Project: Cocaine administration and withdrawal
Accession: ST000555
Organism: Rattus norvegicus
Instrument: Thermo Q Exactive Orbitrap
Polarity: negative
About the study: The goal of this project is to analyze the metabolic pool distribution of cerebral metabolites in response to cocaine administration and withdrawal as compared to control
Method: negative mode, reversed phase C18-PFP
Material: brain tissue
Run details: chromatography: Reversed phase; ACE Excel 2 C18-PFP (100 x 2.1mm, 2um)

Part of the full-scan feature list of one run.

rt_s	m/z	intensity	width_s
244	317.2	9.7e3	3
244	408.3	5.5e3	4
245	253.0	1.4e4	2
245	377.2	7.9e3	2
245	410.3	1.7e4	2
245	155.2	1.6e4	3
246	271.2	1.5e4	2
246	413.4	5.8e3	4
246	154.2	5.5e3	2
246	614.6	9.3e3	3
246	593.1	9.1e3	3
246	637.1	5.7e3	5
247	531.3	3.2e4	2
247	321.2	8.9e3	2
247	984.6	8.7e3	3
247	525.3	6.6e3	2
247	585.3	5.6e3	2
248	444.3	3.6e4	2
248	355.2	2.3e4	2
248	143.1	2.2e4	2
248	838.5	1.3e4	4
248	145.0	1.1e4	9
248	793.0	6.9e3	3
248	815.4	6.6e3	2
248	794.0	5.9e3	2
248	274.2	2.9e4	2
248	141.1	1.5e4	2
248	880.1	1.4e4	5
248	879.4	1.2e4	4
248	870.5	1.0e4	4
248	679.6	8.5e3	3
248	442.3	8.3e3	2
248	305.2	7.1e3	2
248	594.3	2.9e4	2
248	870.0	2.8e4	2
248	819.3	2.7e4	2
248	906.3	2.2e4	3
248	879.8	1.7e4	2
248	296.7	1.7e4	2
248	616.4	1.0e4	4
248	628.9	7.9e3	3
248	655.3	7.5e3	2
249	294.1	8.0e3	2
249	197.1	7.6e3	2
249	362.3	6.8e3	2
249	410.3	3.2e4	2
249	332.2	5.5e3	5
250	127.1	7.3e3	2
250	495.3	9.7e3	2
250	463.4	7.1e3	2
250	550.0	5.8e3	2
251	466.2	1.3e4	2
251	250.8	1.2e4	3
251	528.4	7.1e3	4
251	314.2	7.3e3	2
252	791.2	1.5e4	3
252	281.2	1.0e4	3
252	791.9	7.8e3	3
252	235.2	6.6e3	3
252	471.4	2.7e4	3
253	257.3	8.2e3	2
253	493.3	6.9e3	4
253	446.3	3.4e4	2
253	385.1	2.4e4	2
253	468.3	7.2e3	2
254	871.7	2.5e4	2
254	307.2	8.7e3	2
254	355.2	6.2e3	3
254	653.7	7.6e3	2
255	414.3	3.7e4	3
255	310.3	1.0e4	2
255	436.3	8.6e3	2
255	206.7	6.9e3	4
256	602.6	2.3e4	3
256	603.0	1.9e4	4
256	413.2	9.4e3	3
257	281.2	3.8e4	2
257	431.3	1.6e4	2
257	253.1	6.8e3	2
258	434.2	9.8e3	4
258	356.9	5.8e3	5
258	331.2	6.5e3	2
258	549.4	3.5e4	2
258	274.3	6.4e3	2
258	571.4	6.2e3	2
259	347.2	1.4e4	2
259	471.4	1.1e4	2
259	502.3	6.3e3	2
260	487.3	1.4e4	2
260	404.3	1.2e4	2
260	299.1	1.0e4	2
260	509.4	6.5e3	2
260	314.0	1.3e4	2
260	414.3	9.0e3	4
261	423.3	2.3e4	3
261	211.1	7.0e3	3
261	467.3	6.5e3	3
261	227.2	1.2e4	6
261	397.3	9.1e3	2
262	745.0	1.6e4	3
